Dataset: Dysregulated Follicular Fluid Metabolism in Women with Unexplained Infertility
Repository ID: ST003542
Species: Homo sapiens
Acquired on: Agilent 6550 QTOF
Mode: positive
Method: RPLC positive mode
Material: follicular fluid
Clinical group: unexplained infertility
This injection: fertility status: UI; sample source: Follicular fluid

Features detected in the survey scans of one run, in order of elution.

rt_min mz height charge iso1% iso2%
1.02 179.0196 1.8e4 - - -
1.06 141.0505 1.3e4 - - -
1.06 142.0468 1.1e4 - - -
1.06 180.0192 9.2e3 - - -
1.10 203.0518 7.8e5 1 6 -
1.10 256.8190 9.6e3 - - -
1.10 254.8223 8.6e3 - - -
1.15 191.0393 3.2e4 - - -
1.15 175.0342 2.5e4 1 14 -
1.15 245.0731 2.3e4 - - -
1.22 175.1177 6.0e4 - - -
1.22 130.0490 2.9e4 - - -
1.22 156.0758 1.2e4 - - -
1.22 110.0703 1.1e4 - - -
1.22 147.0756 8.1e3 - - -
1.30 132.0759 1.2e5 1 5 -
1.35 129.0653 3.3e4 - - -
1.35 188.0691 1.6e4 - - -
1.35 150.1115 1.4e4 - - -
1.35 282.1183 8.3e3 1 13 -
1.40 114.0661 1.2e6 1 4 12
1.40 227.1235 2.7e4 1 10 6
1.40 132.1009 1.5e4 1 9 -
1.40 136.0473 8.6e3 - - -
1.46 121.0394 9.4e3 - - -
1.51 120.0804 1.1e5 1 9 -
1.51 166.0848 3.9e4 1 16 -
1.51 166.0713 2.0e4 - - -
1.51 153.0646 1.6e4 1 10 -
1.51 103.0538 1.5e4 1 9 -
1.51 160.0962 1.5e4 1 10 -
1.56 170.0916 2.1e4 1 8 2
1.56 123.0552 9.2e3 - - -
1.56 124.0861 8.6e3 - - -
1.68 162.1120 1.3e6 1 7 1
1.72 138.0542 6.4e4 1 10 -
1.76 120.0436 1.0e5 1 9 -
1.81 130.0853 5.2e4 1 8 -
1.81 181.0706 3.7e4 1 10 -
1.81 173.0771 1.8e4 1 9 2
1.88 169.0958 1.5e4 - - -
1.91 158.1529 4.4e4 1 11 -
1.96 118.0859 1.9e6 1 5 -
2.07 258.1085 1.4e4 1 10 -
2.09 104.1068 4.7e5 1 5 -
2.37 187.0931 2.0e4 1 12 3
2.43 146.1167 1.8e4 1 9 -
2.43 153.0647 1.1e4 - - -
2.46 136.0384 9.4e3 1 14 -
2.78 204.1224 4.0e5 1 9 1
2.78 144.1010 1.7e4 1 12 -
2.90 217.1033 2.6e4 1 11 2
2.94 197.1274 2.8e4 1 12 2
2.94 139.1106 8.1e3 1 14 -
3.02 293.2418 3.4e4 1 17 2
3.06 195.1132 1.5e4 1 15 -
3.15 302.1948 8.7e4 1 15 2
3.19 144.1010 6.8e4 1 9 -
3.22 146.0590 1.3e4 1 12 -
3.27 247.1430 1.0e5 1 14 2
3.27 188.0695 1.0e5 1 13 1
3.27 118.0645 1.7e4 1 12 -
3.27 144.0797 1.6e4 1 12 -
3.32 102.0909 1.9e4 1 7 -
3.36 202.1794 7.7e5 1 11 1
3.98 218.1374 1.3e4 1 13 -
4.04 100.0751 2.1e5 1 5 -
4.07 231.1188 3.2e4 1 14 -
4.26 227.1743 6.9e4 1 14 -
4.26 302.1944 1.4e4 - - -
4.26 245.0979 1.0e4 - - -
4.30 229.1534 9.1e4 1 11 2
4.35 261.1291 2.6e4 1 12 3
4.35 239.1475 1.1e4 - - -
4.46 346.2205 2.0e4 1 18 -
4.51 291.1937 9.3e3 1 21 -
4.57 194.1165 2.4e4 - - -
4.57 245.1344 2.2e4 1 14 -
4.62 114.0910 9.8e5 1 6 -
4.62 272.1841 2.8e4 1 17 -
4.62 259.1138 1.1e4 1 10 -
4.68 158.1167 2.9e5 1 8 -
4.68 232.1529 3.8e4 1 12 -
4.74 275.1447 3.3e4 1 14 -
4.86 246.2050 4.6e4 1 15 -
4.86 289.1241 1.2e4 1 11 -
4.91 185.1275 1.4e5 1 9 -
4.91 126.0909 6.5e4 1 9 -
4.91 283.1737 1.5e4 - - -
4.91 268.1527 1.5e4 1 22 6
4.91 305.1558 1.4e4 - - -
4.91 207.1088 8.8e3 - - -
5.00 149.0227 1.2e5 1 8 1
5.00 177.0533 3.5e4 1 11 -
5.00 102.1269 3.1e4 1 6 -
5.00 241.1531 2.2e4 - - -
5.00 245.0774 2.0e4 1 12 -
5.00 246.1687 1.9e4 1 16 -
5.00 121.0284 1.0e4 1 10 -
5.00 223.1310 8.0e3 - - -
5.07 316.2107 1.6e5 1 15 -
5.15 361.1989 2.8e4 1 23 -
5.15 179.1058 2.1e4 1 13 -
5.15 303.1400 1.2e4 - - -
5.15 130.1583 9.5e3 1 10 -
5.24 333.1025 3.7e4 1 19 5
5.24 304.2098 2.7e4 - - -
5.24 305.2100 2.7e4 1 17 -
5.24 416.2257 2.5e4 - - -
5.24 221.1685 1.6e4 2 26 -
5.24 218.2103 1.5e4 - - -
5.24 203.0512 8.8e3 1 15 -
5.32 260.1841 7.3e4 1 14 -
5.32 167.0692 3.6e4 1 11 -
5.32 195.1004 3.6e4 1 14 -
5.32 139.1107 1.6e4 1 12 -
5.32 255.1720 1.2e4 1 21 -
5.32 108.0805 8.9e3 - - -
5.32 183.0797 8.7e3 1 14 -
5.39 310.1997 5.4e4 - - -
5.39 327.1991 1.6e4 1 19 -
5.39 178.1215 1.5e4 - - -
5.39 333.1857 1.0e4 1 18 -
5.39 349.1815 9.7e3 - - -
5.48 387.1786 2.6e5 1 21 3
5.48 105.0692 7.5e4 1 9 -
5.48 251.1264 3.2e4 1 17 -
5.48 404.2043 3.1e4 1 25 5
5.48 409.1596 2.1e4 1 24 -
5.48 308.1839 1.3e4 1 21 -
5.48 121.0639 9.0e3 - - -
5.48 267.1211 8.4e3 1 16 -
5.54 432.2368 5.6e5 1 24 4
5.54 340.2580 1.8e5 1 18 3
5.54 362.2396 3.7e4 - - -
5.54 238.0982 2.9e4 1 15 33
5.54 418.2200 2.9e4 1 27 4
5.54 228.1944 1.5e4 1 15 -
5.54 385.3150 1.3e4 - - -
5.54 201.1259 1.1e4 1 18 -
5.54 322.2471 1.1e4 - - -
5.54 458.2320 8.5e3 1 24 -
5.54 153.1264 8.2e3 - - -
5.60 243.1818 1.0e5 2 30 -
5.60 485.3558 6.7e4 1 27 -
5.60 246.2412 3.1e4 1 13 -
5.60 521.3319 2.6e4 1 28 34
5.60 332.2408 2.0e4 1 20 34
5.60 302.1945 1.4e4 - - -
5.67 286.2151 1.7e5 1 19 100
5.67 311.1844 5.3e4 1 19 3
5.67 356.2409 3.2e4 1 20 19
5.67 248.2205 3.1e4 - - -
5.67 371.2254 2.2e4 1 20 -
5.67 209.1157 1.5e4 1 16 -
5.67 388.2524 1.2e4 - - -
5.67 237.1108 1.1e4 - - -
5.67 219.1730 9.7e3 1 18 -
5.67 106.0853 9.2e3 - - -
5.77 585.3704 9.3e3 - - -
5.83 314.2313 2.0e5 1 20 -
5.83 122.0959 2.0e4 - - -
5.83 295.1888 1.4e4 1 22 -
5.83 302.2308 1.1e4 - - -
5.91 158.1533 6.2e5 1 10 1
5.91 294.1587 5.0e4 1 19 -
5.91 430.2410 1.7e4 - - -
5.91 275.1987 1.2e4 1 26 -
5.96 376.2584 6.0e6 1 23 3
5.96 421.3156 2.1e6 1 23 3
5.96 393.2842 3.4e5 1 20 2
5.96 398.2393 1.7e5 1 21 3
5.96 751.5079 1.0e5 1 43 11
5.96 407.2994 6.7e4 1 22 3
5.96 347.2196 2.3e4 1 26 -
5.96 773.4888 1.8e4 1 42 -
5.96 292.2000 1.5e4 - - -
5.96 437.2331 9.2e3 - - -
6.07 435.3300 2.9e4 1 26 5
6.07 235.1315 1.8e4 1 17 -
6.07 491.2540 1.3e4 1 35 15
6.11 316.2466 1.4e5 1 18 3
6.11 107.0485 9.7e3 1 14 -
6.19 453.3410 8.6e4 1 26 -
6.19 279.0917 4.4e4 1 19 -
6.19 475.3223 4.1e4 - - -
6.19 273.1831 3.0e4 1 19 -
6.19 498.3975 7.7e3 - - -
6.24 459.2771 2.3e4 - - -
6.24 300.1977 1.5e4 2 27 -
6.24 228.2308 1.3e4 1 14 -
6.24 599.3864 1.1e4 1 39 -
6.24 340.2484 9.7e3 1 20 -
6.24 410.2177 9.2e3 1 29 37
6.34 331.2255 1.5e6 1 21 -
6.34 313.2144 3.1e4 - - -
6.34 353.2066 1.8e4 1 22 -
6.34 271.2039 1.5e4 1 22 -
6.34 295.2027 8.8e3 - - -
6.38 333.2369 6.0e4 1 17 -
